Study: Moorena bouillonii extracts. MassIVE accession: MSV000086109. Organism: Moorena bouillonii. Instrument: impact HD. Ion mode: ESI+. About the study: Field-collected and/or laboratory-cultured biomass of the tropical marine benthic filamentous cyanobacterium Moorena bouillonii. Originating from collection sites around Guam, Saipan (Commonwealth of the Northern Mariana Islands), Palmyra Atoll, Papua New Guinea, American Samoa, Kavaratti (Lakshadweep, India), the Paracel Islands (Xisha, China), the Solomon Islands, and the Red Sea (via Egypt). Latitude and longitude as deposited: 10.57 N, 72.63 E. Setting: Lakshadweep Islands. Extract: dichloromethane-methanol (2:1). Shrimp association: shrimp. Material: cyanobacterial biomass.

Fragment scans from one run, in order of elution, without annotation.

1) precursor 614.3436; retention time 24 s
164.0851 197
178.1026 999
179.0495 61
179.1049 129
210.0952 116
224.1119 65
306.1589 90
377.2363 265
405.2325 190
614.3414 90

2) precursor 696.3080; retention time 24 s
86.0651 214
135.0559 174
164.0854 999
165.0885 139
192.0830 546
220.0806 273
305.1751 189
320.1321 213
333.1717 952
334.1738 185

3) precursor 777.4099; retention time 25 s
88.0447 134
164.0855 703
178.1023 744
277.1784 208
340.1451 147
376.2152 157
455.2127 160
473.2240 999
474.2267 309
777.4076 189

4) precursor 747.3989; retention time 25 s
88.0449 47
148.0890 999
149.0925 116
236.0770 40
247.1663 55
275.1628 46
340.1455 47
473.2240 268
474.2270 86
747.3982 73

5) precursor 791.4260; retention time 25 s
178.1026 999
179.1059 126
319.1912 41
455.2131 41
473.2246 290
474.2278 85
791.4248 99

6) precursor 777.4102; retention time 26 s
164.0856 812
178.1025 220
236.0768 133
277.1785 250
340.1451 140
376.2159 137
455.2134 160
473.2241 999
474.2270 270
777.4097 134

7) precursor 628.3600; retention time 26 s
178.1026 999
179.0509 63
179.1062 151
210.0953 88
224.1116 86
320.1756 56
391.2529 219
392.2552 63
419.2492 178
628.3591 101

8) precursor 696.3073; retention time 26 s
86.0648 246
164.0852 999
165.0891 142
192.0833 468
220.0800 320
262.0950 122
305.1735 165
320.1316 138
333.1719 810
334.1751 120

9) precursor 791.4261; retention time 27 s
178.1026 999
179.1060 127
473.2246 238
474.2275 73
791.4242 78

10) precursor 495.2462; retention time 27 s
83.0174 45
149.0604 48
164.0856 940
165.0887 112
204.0841 999
205.0874 150
286.1317 283
287.1351 56

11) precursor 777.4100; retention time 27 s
88.0444 139
164.0855 829
236.0760 143
277.1780 311
358.1570 153
376.2164 141
455.2122 154
473.2242 999
474.2262 322
777.4069 154

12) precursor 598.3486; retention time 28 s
148.0890 999
149.0916 111
150.0683 59
194.1002 80
210.0942 132
290.1642 65
361.2406 304
362.2433 80
389.2366 206
598.3453 87

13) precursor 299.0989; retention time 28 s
95.0559 382
105.0422 160
112.0842 138
123.0535 266
140.0831 999
155.0842 164
158.0955 173
172.1120 380
242.1600 616
299.0999 148

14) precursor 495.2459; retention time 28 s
83.0174 53
131.0243 77
149.0607 54
164.0856 999
165.0889 128
204.0842 927
205.0873 126
286.1318 274
287.1354 56

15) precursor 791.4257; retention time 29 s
178.1026 999
179.1058 134
473.2241 253
474.2284 78
791.4247 87

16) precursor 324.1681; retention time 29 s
95.0557 212
99.0521 94
123.0538 219
140.0832 491
165.1062 96
172.1124 416
242.1597 999
243.1629 146
264.1436 295
324.1674 310

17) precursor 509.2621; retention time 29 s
83.0175 43
163.0774 49
178.1025 999
179.1060 137
204.0841 900
205.0874 127
286.1318 317
287.1351 66

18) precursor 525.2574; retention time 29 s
83.0173 49
133.0399 68
161.0378 44
179.0508 95
204.0841 999
205.0873 134
230.1016 40
238.1289 44
286.1319 442
287.1353 85

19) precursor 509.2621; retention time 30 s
83.0175 54
163.0778 48
178.1026 999
179.1059 134
204.0843 895
205.0876 126
286.1317 286
287.1354 56

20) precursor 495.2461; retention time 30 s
83.0172 47
131.0238 224
149.0609 59
156.0804 96
164.0855 999
165.0890 109
204.0842 785
205.0880 116
286.1313 353
287.1340 65

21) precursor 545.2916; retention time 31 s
185.0230 95
201.0185 108
331.0906 422
373.1396 65
387.1559 80
401.1722 61
471.2165 999
472.2208 260
527.2804 102
545.2919 200

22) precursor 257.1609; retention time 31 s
67.0202 127
79.0209 100
81.0382 452
91.0231 85
93.0397 118
95.0555 999
105.0403 156
147.0933 182
165.1053 83
257.1588 116

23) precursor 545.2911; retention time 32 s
185.0224 82
201.0193 95
331.0904 310
373.1402 55
387.1558 70
401.1713 54
471.2162 999
472.2190 246
527.2795 89
545.2908 159

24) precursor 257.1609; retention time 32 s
79.0214 287
81.0378 639
91.0240 130
95.0552 999
105.0406 135
121.0745 156
139.0512 120
156.0793 658
181.0224 136
257.1598 200

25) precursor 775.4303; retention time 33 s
148.0889 999
149.0923 116
247.1658 54
275.1628 55
326.1291 90
346.2036 54
386.1898 50
501.2561 396
502.2592 128
775.4302 125

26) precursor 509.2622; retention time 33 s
83.0173 46
131.0240 250
156.0798 118
163.0775 51
178.1025 999
179.1058 133
204.0841 662
205.0875 91
286.1316 395
287.1353 82

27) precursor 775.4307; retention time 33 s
148.0889 999
149.0922 105
247.1661 61
275.1623 55
326.1288 92
346.2038 60
483.2458 55
501.2562 394
502.2598 121
775.4301 126

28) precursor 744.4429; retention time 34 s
215.0717 57
312.1470 49
356.1374 114
374.1495 113
388.1664 170
389.1683 38
406.1778 140
487.2381 53
712.4175 85
744.4420 999

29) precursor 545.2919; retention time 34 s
185.0222 112
201.0192 163
331.0904 260
373.1393 75
443.1840 999
444.1878 228
471.2160 783
472.2213 192
527.2846 133
545.2919 270

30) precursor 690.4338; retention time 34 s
121.0747 160
143.0469 47
164.0856 999
165.0884 118
194.1351 60
306.1591 200
334.1556 617
335.1587 130

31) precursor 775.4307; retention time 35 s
88.0449 47
148.0889 999
149.0924 113
247.1656 55
275.1631 54
326.1290 87
346.2037 47
501.2561 341
502.2605 109
775.4301 107

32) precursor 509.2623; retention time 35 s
131.0242 383
156.0794 209
163.0773 45
178.1024 999
179.1058 118
204.0839 491
205.0876 75
286.1313 482
287.1360 107

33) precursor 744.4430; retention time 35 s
164.0860 50
215.0720 66
312.1472 60
356.1390 151
374.1494 119
388.1661 167
406.1774 180
487.2386 55
712.4145 106
744.4431 999

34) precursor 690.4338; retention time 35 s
121.0747 134
143.0462 61
164.0858 999
165.0894 115
194.1353 70
248.1148 40
276.1112 71
306.1593 203
334.1555 629
335.1585 148

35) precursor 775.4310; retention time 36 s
88.0448 46
148.0889 999
149.0926 116
194.0626 52
247.1664 47
275.1631 58
326.1284 78
501.2563 324
502.2599 108
775.4322 96

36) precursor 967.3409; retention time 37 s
114.1005 999
115.1036 92
196.0242 51
214.0361 59
530.2529 48
931.3643 258
932.3676 123
933.3616 132
934.3642 61
967.3398 448

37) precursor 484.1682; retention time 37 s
114.1004 999
115.1042 65
155.9889 60
163.9945 104
182.0075 471
196.0241 432
197.0270 64
200.0194 973
201.0224 102
214.0358 248

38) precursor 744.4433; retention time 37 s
215.0716 58
312.1431 58
356.1408 115
374.1459 116
388.1681 176
406.1808 137
487.2399 62
712.4129 88
713.4211 60
744.4439 999

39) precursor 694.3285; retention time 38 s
142.0622 47
164.0854 416
165.0887 63
248.1137 999
249.1169 156
276.1105 917
277.1144 163
389.2002 656
390.2040 165
580.3005 88

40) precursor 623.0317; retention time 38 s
331.9442 98
393.9634 171
413.9722 104
415.9666 100
455.9837 145
475.9894 180
477.9866 334
540.0044 877
558.0152 272
623.0312 999

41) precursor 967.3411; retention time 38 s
100.0829 383
114.1003 999
115.1041 71
210.0406 60
214.0355 75
931.3626 308
932.3661 151
933.3624 155
934.3649 68
967.3403 593

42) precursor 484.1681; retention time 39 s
100.0830 485
114.1006 999
163.9955 109
178.0120 157
182.0070 430
196.0234 817
200.0195 984
210.0409 451
214.0361 848
228.0521 107

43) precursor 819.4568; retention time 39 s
178.1025 999
179.1059 124
326.1285 60
390.2323 45
501.2559 336
502.2597 106
819.4573 119

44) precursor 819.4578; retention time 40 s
178.1025 999
179.1059 131
319.1922 41
326.1297 51
501.2561 293
502.2602 92
819.4570 105

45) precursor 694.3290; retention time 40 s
142.0621 55
164.0854 341
165.0890 51
248.1136 999
249.1172 152
276.1104 926
277.1136 170
389.1996 695
390.2038 141
580.2991 91

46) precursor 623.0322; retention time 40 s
331.9445 116
393.9644 186
413.9706 118
415.9667 111
455.9827 160
475.9909 178
477.9858 324
540.0043 910
558.0148 277
623.0319 999

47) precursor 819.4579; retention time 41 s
178.1026 999
179.1058 132
326.1293 58
501.2568 256
502.2597 87
819.4560 87

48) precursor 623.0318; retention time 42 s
331.9440 113
393.9641 182
413.9710 113
415.9664 124
455.9837 156
475.9904 176
477.9859 327
540.0038 809
558.0154 270
623.0311 999

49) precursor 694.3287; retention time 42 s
164.0855 631
165.0884 98
232.0816 179
248.1133 832
249.1167 160
276.1104 999
277.1136 141
389.2000 535
390.2019 135
580.3005 86

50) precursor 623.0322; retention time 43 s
331.9444 120
393.9644 230
413.9704 144
415.9670 131
455.9825 222
475.9899 208
477.9857 371
540.0042 933
558.0154 313
623.0314 999

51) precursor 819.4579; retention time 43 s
178.1026 999
179.1059 113
319.1915 41
326.1291 45
501.2561 285
502.2600 100
819.4579 103

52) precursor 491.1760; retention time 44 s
114.1004 999
115.1039 78
155.9891 104
178.0121 160
196.0240 464
210.0408 510
211.0440 61
214.0363 850
215.0394 97
228.0530 148

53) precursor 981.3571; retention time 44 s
114.1004 999
115.1035 71
210.0412 112
228.0532 60
945.3790 204
946.3828 108
947.3796 98
948.3798 43
981.3555 377

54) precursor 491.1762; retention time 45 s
114.1004 999
115.1034 88
155.9889 99
178.0118 151
196.0242 463
210.0410 537
211.0439 64
214.0362 926
215.0392 97
228.0530 187

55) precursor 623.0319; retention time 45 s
393.9640 187
413.9706 107
415.9674 117
455.9834 162
475.9898 179
477.9860 329
540.0044 876
541.0076 98
558.0153 289
623.0318 999

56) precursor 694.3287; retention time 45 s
134.0714 62
164.0855 326
188.0882 60
232.0812 999
233.0849 131
248.1138 199
276.1107 288
461.2183 57
463.2314 61
566.2837 78

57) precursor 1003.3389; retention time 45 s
438.1080 106
492.2129 129
552.2339 229
907.3395 213
908.3455 87
909.3417 84
967.3619 407
968.3682 238
969.3624 185
1003.3391 999

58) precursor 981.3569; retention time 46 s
114.1004 999
115.1038 77
210.0410 107
228.0531 64
945.3808 199
946.3821 97
947.3804 101
981.3560 347

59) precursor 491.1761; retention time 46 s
114.1005 999
115.1038 71
155.9886 98
178.0121 169
196.0241 459
210.0411 552
211.0438 68
214.0364 912
215.0395 86
228.0530 184

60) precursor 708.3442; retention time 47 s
142.0626 52
164.0855 282
248.1137 901
249.1171 153
276.1102 999
277.1140 181
389.1998 797
390.2030 204
580.3003 114
581.3041 43

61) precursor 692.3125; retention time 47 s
134.0715 100
188.0881 59
232.0811 999
233.0845 153
308.1172 42
461.2171 115

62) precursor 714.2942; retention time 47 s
164.0856 58
248.1135 102
249.1177 78
276.1109 86
277.1135 82
389.1989 49
390.2034 61
391.2067 45
712.4152 43
714.2948 999

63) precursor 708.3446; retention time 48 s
142.0625 53
164.0855 341
248.1138 999
249.1171 167
276.1104 988
277.1138 174
320.1326 43
389.2000 740
390.2033 185
580.3000 104

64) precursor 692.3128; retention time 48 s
134.0716 104
188.0878 61
232.0811 999
233.0843 150
461.2168 110

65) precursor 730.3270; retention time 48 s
263.1222 9
282.0784 8
424.1619 21
455.2047 30
510.2127 8
525.2392 12
646.3043 190
647.3066 68
648.3026 20
730.3260 999

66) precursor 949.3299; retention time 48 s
114.1004 999
115.1036 72
913.3525 357
914.3566 187
915.3516 179
916.3533 62
949.3302 343

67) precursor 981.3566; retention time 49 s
114.1004 999
115.1045 72
210.0415 97
228.0530 67
530.2534 42
945.3795 203
946.3806 112
947.3793 109
948.3776 46
981.3536 397

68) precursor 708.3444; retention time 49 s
142.0624 50
164.0855 334
248.1137 999
249.1171 166
276.1104 960
277.1138 170
389.2001 678
390.2033 176
580.3002 99

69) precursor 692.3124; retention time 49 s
134.0718 97
188.0877 63
232.0812 999
233.0844 148
461.2176 115

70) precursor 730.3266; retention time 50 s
424.1616 19
455.2047 29
456.2080 9
525.2360 12
646.3048 188
647.3060 70
648.3050 21
730.3268 999

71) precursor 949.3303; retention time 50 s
114.1005 999
115.1037 74
913.3545 354
914.3576 180
915.3505 169
916.3546 68
949.3301 329

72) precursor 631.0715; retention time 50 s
466.1025 224
467.1055 54
468.1009 66
595.0936 999
596.0950 280
597.0914 405
598.0945 73
631.0716 73

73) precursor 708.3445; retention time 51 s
142.0625 53
164.0855 336
248.1139 999
249.1173 156
276.1106 936
277.1140 171
389.2003 674
390.2036 176
580.3004 92

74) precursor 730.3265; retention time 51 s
424.1604 19
455.2049 32
525.2339 14
646.3038 188
647.3062 74
648.3048 20
730.3265 999

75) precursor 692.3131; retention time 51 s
134.0717 106
188.0878 58
232.0813 999
233.0846 132
308.1169 43
461.2174 100

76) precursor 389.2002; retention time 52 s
121.0374 93
148.9991 56
164.0853 999
165.0886 90
174.9955 265
190.0676 45
248.1132 472
249.1182 55
276.1092 82
331.1204 98

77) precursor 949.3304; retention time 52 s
114.1005 999
115.1040 70
913.3524 365
914.3534 187
915.3527 177
916.3510 58
949.3297 311

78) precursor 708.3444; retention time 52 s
142.0623 52
164.0855 363
248.1139 999
249.1171 167
276.1105 956
277.1141 169
389.2001 673
390.2038 173
580.3007 89

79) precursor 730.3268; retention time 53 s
263.1235 8
282.0759 8
424.1621 23
455.2052 30
456.2056 8
525.2350 17
646.3041 172
647.3063 70
648.3097 22
730.3265 999

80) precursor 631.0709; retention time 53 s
100.0825 159
100.9947 127
156.1167 145
187.0770 120
215.0740 80
342.1825 364
466.1028 235
595.0940 999
596.0976 284
597.0905 403

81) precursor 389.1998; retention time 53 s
121.0383 128
149.0008 103
164.0857 999
165.0879 65
174.9958 253
190.0704 57
248.1139 479
249.1165 81
275.0575 49
331.1192 135

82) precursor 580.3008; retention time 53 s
164.0851 502
248.1138 999
249.1159 202
263.0557 223
273.1313 120
276.1109 676
277.1161 207
347.1147 275
389.1993 341
447.1738 105

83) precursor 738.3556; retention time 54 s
99.0148 204
164.0856 999
165.0891 121
262.1306 126
290.1270 912
291.1297 188
403.2163 295
404.2194 83

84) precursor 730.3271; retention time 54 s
164.0856 13
282.0760 20
316.1034 11
423.1620 11
424.1606 22
455.2066 24
646.3043 181
647.3073 79
648.3063 21
730.3271 999

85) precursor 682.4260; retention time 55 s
173.0222 65
224.1490 167
255.0697 105
287.0985 316
382.1776 148
414.2041 215
495.2641 169
527.2906 74
650.4003 92
682.4265 999

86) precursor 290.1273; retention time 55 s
99.0143 343
105.0415 141
130.9761 45
143.0632 46
149.0587 94
157.0843 41
164.0860 999
165.0861 88
256.9234 49

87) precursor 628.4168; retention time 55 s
100.0828 729
100.9944 443
156.1157 483
187.0766 506
215.0748 219
314.1867 160
342.1815 999
343.1857 163
595.0949 235
625.0319 161

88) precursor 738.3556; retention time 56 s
99.0146 177
164.0855 999
165.0890 111
262.1299 122
290.1269 818
291.1302 156
403.2161 244
404.2190 61

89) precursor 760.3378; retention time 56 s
164.0863 64
282.0760 128
310.0729 100
312.1098 82
423.1632 111
437.1866 62
471.1995 47
730.3246 206
731.3289 78
760.3373 999

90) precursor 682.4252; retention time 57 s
224.1493 128
255.0704 129
287.0961 161
344.1383 66
382.1765 167
414.2060 244
437.1877 266
495.2650 130
650.3971 75
682.4249 999

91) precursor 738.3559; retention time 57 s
99.0148 193
164.0858 999
165.0890 104
262.1306 131
290.1269 862
291.1304 175
403.2170 272
404.2198 71

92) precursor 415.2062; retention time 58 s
91.0241 54
107.0569 98
119.0592 999
120.0630 127
133.0389 48
135.0566 165

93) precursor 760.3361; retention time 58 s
164.0861 69
282.0769 172
310.0762 123
312.0705 59
312.1094 81
423.1621 190
437.1881 142
730.3262 200
731.3339 80
760.3376 999

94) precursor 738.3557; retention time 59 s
99.0148 181
164.0855 999
165.0883 123
262.1307 147
290.1270 847
291.1307 152
403.2162 265
404.2186 62

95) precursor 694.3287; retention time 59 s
99.0149 235
164.0856 999
165.0887 95
232.0812 97
262.1292 68
276.1096 78
290.1273 730
291.1304 133
389.2014 75
437.1880 79

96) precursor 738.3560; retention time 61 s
99.0151 204
164.0854 999
165.0893 121
262.1299 109
282.0768 119
290.1271 858
291.1300 168
310.0716 81
403.2181 237
423.1638 65

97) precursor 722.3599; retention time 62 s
99.0146 175
164.0859 999
165.0886 128
248.1136 173
262.1310 126
276.1104 178
282.0771 96
290.1270 697
291.1299 138
403.2159 265

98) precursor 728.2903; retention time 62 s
282.0772 999
283.0803 185
284.0745 309
310.0733 624
311.0776 115
312.0709 196
423.1625 602
424.1671 131
425.1602 210
614.2600 89

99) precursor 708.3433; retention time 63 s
99.0149 189
164.0858 999
232.0806 513
248.1139 825
276.1104 863
277.1152 174
290.1263 720
389.2006 783
390.2019 178
403.2159 249

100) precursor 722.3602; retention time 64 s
99.0146 193
164.0856 999
165.0887 110
248.1136 161
262.1302 111
276.1107 169
282.0776 95
290.1270 695
291.1299 137
403.2162 251

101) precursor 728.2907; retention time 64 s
164.0851 106
282.0771 999
283.0803 159
284.0750 333
310.0735 636
311.0760 119
312.0706 188
423.1621 577
424.1659 136
425.1603 187

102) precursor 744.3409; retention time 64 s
282.0768 214
284.0744 64
310.0735 156
312.0702 57
312.1087 64
423.1627 121
424.1650 45
425.1598 40
455.2055 45
744.3426 999

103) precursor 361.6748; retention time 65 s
99.0147 714
100.0184 55
114.0643 999
115.0667 81
135.0563 64
142.0622 332
164.0853 721
165.0882 105
192.0833 177
320.1324 94

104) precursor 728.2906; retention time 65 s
164.0857 211
282.0772 999
283.0804 163
284.0750 307
310.0735 638
311.0764 116
312.0714 191
423.1632 483
424.1659 112
425.1616 149

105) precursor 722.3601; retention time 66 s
99.0146 155
164.0857 999
165.0892 111
248.1140 144
262.1306 113
276.1099 141
282.0770 143
290.1270 710
291.1306 139
403.2166 251

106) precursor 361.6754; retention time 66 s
86.0654 59
99.0147 690
114.0642 999
142.0625 364
164.0853 807
165.0880 104
192.0826 195
320.1323 75

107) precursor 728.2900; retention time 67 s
164.0856 347
282.0771 999
283.0804 147
284.0748 289
310.0735 696
311.0765 109
312.0710 224
423.1626 476
424.1658 108
425.1604 154

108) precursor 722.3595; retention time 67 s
99.0146 167
164.0858 999
165.0883 123
248.1142 132
262.1304 116
276.1105 133
282.0769 169
290.1268 715
291.1304 119
403.2164 235

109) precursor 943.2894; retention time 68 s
480.1243 51
481.1236 18
488.1093 8
894.3255 8
895.3207 8
915.2969 8
922.2994 14
923.3038 18
924.3112 9
943.2888 999

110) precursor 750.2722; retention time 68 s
121.0384 55
164.0859 151
292.1429 99
320.1389 152
433.2284 136
632.2892 282
633.2913 113
692.3198 84
714.2950 72
750.2743 999

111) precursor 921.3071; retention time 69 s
124.0859 66
234.0903 60
417.1364 84
725.1834 84
796.2573 100
893.3123 999
894.3158 526
895.3118 313
896.3118 107
921.3071 904

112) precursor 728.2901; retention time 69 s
164.0856 466
282.0769 999
283.0799 148
284.0745 305
310.0734 834
311.0764 140
312.0714 247
423.1624 495
424.1644 119
425.1599 159

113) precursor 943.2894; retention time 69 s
474.1160 7
480.1260 47
481.1237 21
894.3144 12
895.3075 11
915.3010 9
922.3081 14
923.3029 14
924.3059 8
943.2889 999

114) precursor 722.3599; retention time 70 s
99.0146 200
164.0853 999
248.1134 144
262.1307 117
276.1100 157
282.0773 192
290.1267 667
291.1295 153
310.0726 103
403.2152 247

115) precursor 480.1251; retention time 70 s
294.0802 36
321.1555 31
381.0527 37
382.0594 42
418.0984 92
457.1215 46
466.1271 758
467.1284 293
468.1261 73
480.1241 999

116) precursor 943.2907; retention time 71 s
480.1270 23
481.1244 8
894.3198 8
895.3138 8
915.2947 10
916.2975 8
922.3175 10
923.3085 19
924.3122 8
943.2896 999

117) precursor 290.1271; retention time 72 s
99.0152 619
132.0599 48
149.0610 104
164.0854 999
165.0883 119

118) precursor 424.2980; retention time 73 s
114.1018 56
139.0128 82
157.0234 54
164.0863 43
290.2341 999
291.2380 261
392.2703 228
393.2729 68
424.2967 404
